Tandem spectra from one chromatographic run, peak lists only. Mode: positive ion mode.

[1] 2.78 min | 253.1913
m/z 253.193 [999]  235.181 [790]  197.129 [443]  217.170 [348]  179.154 [196]  218.809 [159]  225.101 [146]  179.118 [128]  235.094 [99]  86.097 [78]  105.034 [75]  57.070 [51]  191.155 [43]  160.100 [37]  200.070 [34]  207.092 [33]  186.056 [33]  65.045 [32].

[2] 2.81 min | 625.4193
m/z 74.097 [999]  185.159 [335]  183.162 [219]  147.186 [124]  113.071 [31]  303.323 [28]  95.866 [27]  331.311 [26]  69.898 [25].

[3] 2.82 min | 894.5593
m/z 183.162 [999]  74.097 [839]  185.160 [357]  403.291 [218]  147.185 [186]  221.038 [132]  401.291 [130]  292.228 [80]  303.339 [63]  405.288 [56]  866.686 [55]  75.101 [51]  94.126 [50]  184.165 [47].

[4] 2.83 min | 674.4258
m/z 74.097 [999]  183.162 [932]  185.159 [194]  303.335 [128]  147.186 [116]  405.867 [64]  111.033 [58]  289.702 [57]  69.954 [56].

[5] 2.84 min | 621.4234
m/z 74.097 [999]  183.162 [567]  185.159 [141]  147.186 [101]  220.971 [20]  57.071 [16].

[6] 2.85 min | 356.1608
m/z 310.155 [999]  83.050 [884]  356.159 [760]  120.081 [569]  300.149 [407]  257.092 [373]  338.152 [364]  213.102 [356]  86.061 [317]  116.071 [303]  229.097 [249]  94.029 [245]  74.097 [240]  256.109 [176]  70.066 [175]  168.102 [156]  220.774 [150]  243.113 [147].

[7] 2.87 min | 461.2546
m/z 74.097 [999]  243.113 [320]  57.070 [105]  132.055 [77]  289.118 [35].

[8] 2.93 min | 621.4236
m/z 74.097 [999]  183.162 [465]  185.159 [114]  147.186 [96]  57.070 [14]  95.073 [11]  184.165 [11].

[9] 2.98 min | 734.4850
m/z 74.097 [999]  185.159 [452]  183.163 [437]  147.185 [107]  218.021 [82]  218.047 [67]  303.319 [37]  294.226 [29]  82.030 [27]  405.951 [26]  309.713 [25]  430.826 [25]  705.166 [22]  128.987 [21].

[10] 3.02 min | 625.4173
m/z 74.097 [999]  185.159 [314]  183.163 [214]  147.186 [72]  75.100 [49]  303.325 [48]  383.774 [43]  491.506 [40]  171.182 [36]  530.648 [36]  596.411 [36]  340.769 [33].

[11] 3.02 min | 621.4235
m/z 74.097 [999]  183.162 [492]  185.159 [118]  147.186 [95]  57.071 [13].

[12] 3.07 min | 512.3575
m/z 74.097 [999]  183.162 [244]  185.159 [83]  70.066 [65]  228.122 [55]  147.185 [48]  256.116 [43]  121.065 [40]  303.313 [37]  303.344 [34]  227.116 [31]  346.858 [31].

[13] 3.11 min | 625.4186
m/z 74.097 [999]  185.159 [404]  183.162 [263]  220.001 [103]  147.185 [83]  184.166 [37]  310.975 [34].

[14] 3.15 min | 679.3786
m/z 132.055 [999]  74.097 [599]  183.162 [208]  134.052 [169]  205.144 [141]  241.121 [119]  96.079 [100]  243.118 [87]  352.182 [86]  147.185 [82]  303.332 [68]  350.186 [68]  160.801 [50]  378.847 [46]  310.909 [43]  294.731 [43]  78.107 [43].

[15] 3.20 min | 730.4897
m/z 74.097 [999]  183.162 [856]  185.159 [161]  147.186 [149]  292.228 [41]  401.296 [27]  294.227 [23]  403.292 [20]  57.071 [14]  303.337 [12].

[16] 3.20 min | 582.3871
m/z 70.066 [999]  326.208 [190]  74.097 [168]  281.148 [146]  229.155 [131]  220.748 [64]  156.103 [38]  57.070 [25]  303.328 [21].

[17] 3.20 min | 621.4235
m/z 74.097 [999]  183.163 [457]  185.160 [126]  147.186 [77]  220.923 [27]  57.071 [13].

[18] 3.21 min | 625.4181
m/z 74.097 [999]  185.159 [429]  183.162 [312]  147.185 [106]  303.328 [57]  446.536 [50]  322.737 [49]  117.140 [46]  183.178 [45]  160.964 [45]  326.870 [44]  196.147 [43]  302.101 [43].

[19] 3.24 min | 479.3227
m/z 74.097 [999]  57.071 [107]  171.092 [87]  303.322 [73]  370.210 [45]  141.912 [42]  94.062 [42].

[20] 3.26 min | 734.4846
m/z 74.097 [999]  183.163 [528]  185.159 [505]  147.186 [141]  303.329 [72]  294.227 [42]  184.165 [37]  292.231 [32]  125.959 [29]  446.993 [28]  168.153 [26].

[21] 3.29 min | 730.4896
m/z 74.097 [999]  183.162 [839]  185.159 [163]  147.186 [135]  218.129 [60]  292.228 [39]  401.295 [21]  303.322 [21]  294.223 [18]  403.291 [14]  184.166 [14]  57.071 [12]  666.271 [11]  99.859 [10].

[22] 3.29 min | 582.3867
m/z 70.066 [999]  74.097 [207]  326.208 [200]  281.151 [138]  229.155 [134]  218.987 [77]  156.102 [49]  218.961 [39]  277.709 [30]  303.324 [26]  232.219 [25]  409.339 [24]  207.082 [23]  103.985 [23].

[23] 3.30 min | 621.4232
m/z 74.097 [999]  183.162 [520]  185.159 [130]  147.186 [99]  220.913 [20]  57.071 [14]  220.935 [14]  75.100 [12].

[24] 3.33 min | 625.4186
m/z 74.097 [999]  185.159 [382]  183.162 [250]  147.185 [93]  70.066 [49]  229.155 [46]  268.168 [43]  226.241 [38]  121.066 [36]  54.932 [36].

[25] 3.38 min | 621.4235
m/z 74.097 [999]  183.162 [565]  185.159 [129]  147.186 [92]  403.962 [12]  237.912 [11]  223.979 [10].

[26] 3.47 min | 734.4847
m/z 74.097 [999]  185.159 [562]  183.162 [406]  147.186 [156]  221.861 [71]  303.314 [35]  482.692 [34].

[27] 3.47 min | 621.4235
m/z 74.097 [999]  183.162 [552]  185.159 [120]  147.185 [81]  303.324 [26]  57.071 [16]  70.066 [11]  458.021 [10].

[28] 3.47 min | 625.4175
m/z 74.097 [999]  185.160 [446]  183.162 [347]  147.186 [136]  250.215 [45]  241.208 [41].

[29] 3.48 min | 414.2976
m/z 74.097 [999]  302.186 [228]  57.071 [201]  70.066 [132]  224.190 [70]  285.161 [70]  182.118 [55]  57.073 [51]  289.190 [50]  224.170 [50]  85.066 [50]  361.199 [48]  86.097 [47]  106.908 [42]  56.011 [41].

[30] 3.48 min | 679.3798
m/z 132.055 [999]  74.097 [667]  134.052 [256]  183.163 [248]  205.144 [134]  241.119 [127]  243.119 [75]  352.182 [75]  350.183 [71]  96.079 [67]  572.084 [61]  600.129 [60]  394.466 [60]  163.008 [56]  443.985 [56].

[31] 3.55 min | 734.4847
m/z 74.097 [999]  183.162 [451]  185.160 [403]  147.186 [100]  75.100 [38]  604.667 [32]  282.114 [29].

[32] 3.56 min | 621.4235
m/z 74.097 [999]  183.162 [493]  185.159 [121]  147.186 [110]  70.066 [27]  303.333 [23]  57.071 [14].

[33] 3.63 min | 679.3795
m/z 132.055 [999]  74.097 [642]  134.052 [216]  183.162 [212]  205.144 [138]  303.344 [127]  241.121 [123]  96.078 [97]  243.118 [85]  350.186 [70]  57.991 [60]  185.159 [58]  492.234 [53].

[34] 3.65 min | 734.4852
m/z 74.097 [999]  183.163 [531]  185.160 [496]  147.186 [156]  294.226 [52]  700.306 [37]  230.134 [36]  120.155 [34]  282.747 [33]  348.391 [33]  233.067 [32]  183.067 [32]  318.295 [31]  275.047 [28].

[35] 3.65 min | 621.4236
m/z 74.097 [999]  183.163 [504]  185.159 [101]  147.185 [84]  303.340 [25]  184.167 [12].

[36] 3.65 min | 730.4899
m/z 74.097 [999]  183.163 [960]  147.186 [161]  185.160 [158]  292.228 [48]  294.224 [34]  403.290 [25]  401.292 [20]  57.071 [14]  216.784 [14]  84.065 [13].

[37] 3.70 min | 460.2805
m/z 244.133 [999]  176.071 [743]  74.097 [682]  387.191 [172]  70.066 [155]  116.070 [144]  229.155 [90]  57.071 [87]  244.106 [68]  272.129 [57]  299.849 [49]  419.959 [48]  331.169 [47].

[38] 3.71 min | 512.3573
m/z 74.097 [999]  183.163 [235]  219.128 [199]  185.159 [81]  147.185 [55]  70.066 [43]  303.343 [39]  383.914 [38].

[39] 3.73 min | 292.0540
m/z 292.054 [999]  105.034 [455]  74.097 [302]  274.123 [221]  246.091 [34]  185.071 [29]  264.112 [26]  120.081 [26]  264.141 [24]  159.104 [18]  166.086 [16]  179.119 [16]  71.978 [15]  180.122 [15]  88.055 [15]  242.958 [13].

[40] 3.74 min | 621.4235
m/z 74.097 [999]  183.162 [559]  185.159 [129]  147.186 [108]  303.341 [22]  57.071 [12]  181.787 [12]  335.705 [11]  82.999 [11]  220.864 [10]  267.945 [10].

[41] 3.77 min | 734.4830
m/z 74.097 [999]  183.163 [527]  185.159 [467]  147.185 [105]  101.060 [49]  294.223 [43]  293.744 [32]  159.930 [31]  65.077 [31]  241.965 [30]  169.028 [30].

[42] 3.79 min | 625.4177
m/z 74.097 [999]  185.159 [379]  183.163 [259]  147.185 [99]  222.220 [82]  222.199 [69]  264.848 [58]  137.129 [55]  536.855 [45].

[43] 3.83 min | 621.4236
m/z 74.097 [999]  183.162 [503]  185.159 [132]  147.186 [73]  57.071 [15]  303.314 [13]  76.013 [13]  332.715 [12].

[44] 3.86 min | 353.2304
m/z 353.230 [999]  236.081 [130]  74.097 [75]  335.220 [63]  105.034 [61]  89.904 [45]  194.814 [43]  125.860 [42].

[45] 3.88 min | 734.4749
m/z 74.097 [999]  59.050 [576]  183.162 [510]  185.160 [459]  147.186 [140]  117.091 [111]  57.034 [39]  184.165 [30]  497.759 [30]  89.060 [29]  595.242 [29].

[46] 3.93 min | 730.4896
m/z 74.097 [999]  183.162 [964]  185.160 [184]  147.186 [163]  292.229 [46]  70.066 [42]  403.292 [36]  57.071 [26]  294.225 [23]  223.915 [22]  272.025 [19]  557.730 [17]  184.167 [16]  58.930 [15].

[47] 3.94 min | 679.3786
m/z 132.055 [999]  74.097 [521]  134.052 [190]  205.144 [155]  241.121 [152]  183.163 [130]  185.160 [83]  96.079 [74]  77.971 [58]  352.182 [57]  514.379 [54]  515.791 [53]  263.757 [49]  345.099 [49]  187.956 [48].

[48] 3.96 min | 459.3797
m/z 74.097 [999]  90.055 [139]  132.055 [117]  57.071 [74]  368.281 [55]  359.394 [39]  69.902 [34].

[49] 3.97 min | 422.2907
m/z 74.097 [999]  57.071 [108]  229.132 [108]  126.039 [48]  116.870 [45].

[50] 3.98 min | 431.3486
m/z 74.097 [999]  217.772 [292]  57.071 [96]  303.345 [62]  90.055 [59]  303.306 [44]  289.261 [41].

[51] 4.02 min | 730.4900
m/z 183.162 [999]  74.097 [917]  185.159 [195]  147.186 [125]  292.228 [58]  401.293 [39]  294.225 [34]  303.333 [22]  648.821 [20]  184.166 [20]  403.291 [19]  160.157 [15]  132.835 [15]  306.120 [15]  103.921 [14].

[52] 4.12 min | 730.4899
m/z 74.097 [999]  183.162 [866]  185.159 [183]  147.186 [144]  217.262 [95]  292.227 [40]  401.296 [25]  403.293 [23]  217.237 [21]  303.316 [19]  294.226 [17]  137.946 [15]  276.042 [14]  440.292 [13]  274.918 [13]  218.226 [13]  663.728 [13]  343.971 [12].

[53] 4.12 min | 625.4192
m/z 74.097 [999]  185.159 [387]  183.162 [216]  224.031 [101]  147.185 [76]  253.005 [59]  60.956 [58]  61.959 [54]  80.114 [53].

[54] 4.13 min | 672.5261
m/z 74.097 [999]  59.050 [171]  183.162 [129]  219.925 [111]  57.070 [84]  117.091 [55]  523.345 [40]  147.186 [40]  113.866 [36]  167.066 [33]  316.026 [32]  380.688 [31]  205.177 [30]  70.065 [29].

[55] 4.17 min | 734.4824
m/z 74.097 [999]  183.162 [564]  185.159 [485]  147.186 [115]  303.324 [73]  184.167 [46]  339.024 [45]  359.891 [40]  173.972 [38].

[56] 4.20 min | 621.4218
m/z 74.097 [999]  621.419 [540]  183.162 [522]  185.159 [112]  147.186 [94]  69.045 [23]  57.070 [13]  420.673 [13]  441.086 [11]  193.919 [10]  257.714 [10].

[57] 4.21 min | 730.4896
m/z 74.097 [999]  183.162 [977]  185.159 [179]  147.186 [145]  292.227 [43]  401.295 [38]  294.224 [34]  403.292 [20]  355.788 [16]  92.127 [16].

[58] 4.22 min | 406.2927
m/z 74.097 [999]  75.101 [103]  306.077 [102]  347.138 [87]  136.076 [81]  57.071 [65]  224.841 [53]  217.019 [47]  59.061 [45]  52.039 [39].

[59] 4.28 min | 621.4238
m/z 74.097 [999]  183.162 [514]  185.159 [134]  147.186 [97]  621.418 [94]  57.071 [19]  413.847 [14]  292.312 [12].

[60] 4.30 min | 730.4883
m/z 74.097 [999]  183.163 [906]  185.160 [187]  147.186 [150]  219.902 [55]  292.228 [54]  401.294 [30]  403.292 [21]  532.286 [20]  374.733 [18]  384.291 [17]  265.801 [16].

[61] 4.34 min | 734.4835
m/z 74.097 [999]  183.163 [576]  185.159 [565]  147.185 [126]  411.411 [61]  294.224 [59]  441.721 [49]  209.867 [47]  51.955 [42]  96.951 [42].

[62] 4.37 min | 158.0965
m/z 158.097 [999]  125.003 [754]  97.008 [232]  106.992 [221]  72.081 [87]  113.060 [83]  78.998 [78]  148.019 [55]  102.091 [31]  130.065 [24]  55.935 [15]  63.003 [15]  69.034 [13]  57.071 [13]  55.923 [9]  120.023 [9].

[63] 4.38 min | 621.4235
m/z 74.097 [999]  183.162 [518]  185.159 [133]  147.186 [101]  291.861 [15]  316.366 [15]  337.188 [15]  113.947 [14].

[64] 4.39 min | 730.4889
m/z 74.097 [999]  183.163 [955]  185.159 [185]  147.186 [145]  292.227 [44]  303.315 [42]  294.224 [41]  303.347 [31]  429.226 [28]  401.291 [27]  53.075 [20].

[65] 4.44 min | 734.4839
m/z 74.097 [999]  183.163 [475]  185.159 [417]  218.005 [266]  147.185 [137]  184.166 [58]  113.068 [57]  163.014 [52]  258.815 [50]  57.956 [48]  396.140 [47]  524.322 [45]  303.299 [43]  59.944 [38].

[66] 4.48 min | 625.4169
m/z 74.097 [999]  185.159 [370]  183.163 [236]  303.334 [109]  147.186 [96]  336.154 [66].

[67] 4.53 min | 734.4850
m/z 74.097 [999]  183.162 [579]  185.160 [535]  218.036 [300]  147.185 [165]  303.336 [74]  541.069 [54]  194.032 [50]  402.917 [49]  528.409 [46]  89.948 [44]  84.048 [44].

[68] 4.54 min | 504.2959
m/z 74.097 [999]  133.065 [148]  57.071 [109]  329.165 [103]  219.016 [103]  218.990 [50]  248.106 [34]  303.334 [34]  150.154 [30].

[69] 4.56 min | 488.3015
m/z 74.097 [999]  119.086 [240]  135.080 [88]  57.070 [75]  120.081 [35]  70.066 [31]  395.846 [29]  80.949 [29]  116.071 [27]  186.791 [27]  159.065 [26].

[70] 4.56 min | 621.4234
m/z 74.097 [999]  183.163 [509]  185.160 [128]  147.186 [86]  218.164 [56]  218.137 [40]  303.327 [24]  181.135 [18]  406.258 [17]  57.071 [15]  380.011 [15]  104.866 [15]  115.068 [14]  54.010 [13]  276.299 [13]  75.100 [13].

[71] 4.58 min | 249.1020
m/z 249.103 [999]  189.066 [678]  105.034 [358]  118.065 [32]  119.069 [32]  220.080 [23]  143.061 [19]  116.050 [17]  132.053 [16]  131.049 [15]  231.099 [13]  221.114 [12]  95.050 [11]  119.086 [11]  80.949 [8]  226.788 [8]  57.070 [7].

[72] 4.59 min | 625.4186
m/z 74.097 [999]  185.159 [464]  183.163 [306]  224.740 [94]  147.185 [75]  210.970 [61]  189.923 [58]  92.072 [54]  341.316 [52].

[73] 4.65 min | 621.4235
m/z 74.097 [999]  183.163 [473]  185.160 [130]  147.186 [72]  57.071 [18]  119.076 [16]  146.993 [16]  109.976 [16]  79.890 [15].

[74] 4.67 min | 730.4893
m/z 74.097 [999]  183.163 [845]  185.159 [131]  147.186 [104]  218.142 [81]  218.117 [70]  292.228 [43]  294.226 [35]  290.238 [29]  303.326 [28]  547.434 [25]  132.122 [24].

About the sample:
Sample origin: Bacillus subtilis
Sample: treatment: sulfadimethoxine
Study: ChemProp2-Xenobiotic Metabolism
Tags: xenobiotic, sulfamethoxazole, sulfadimethoxine, asulam
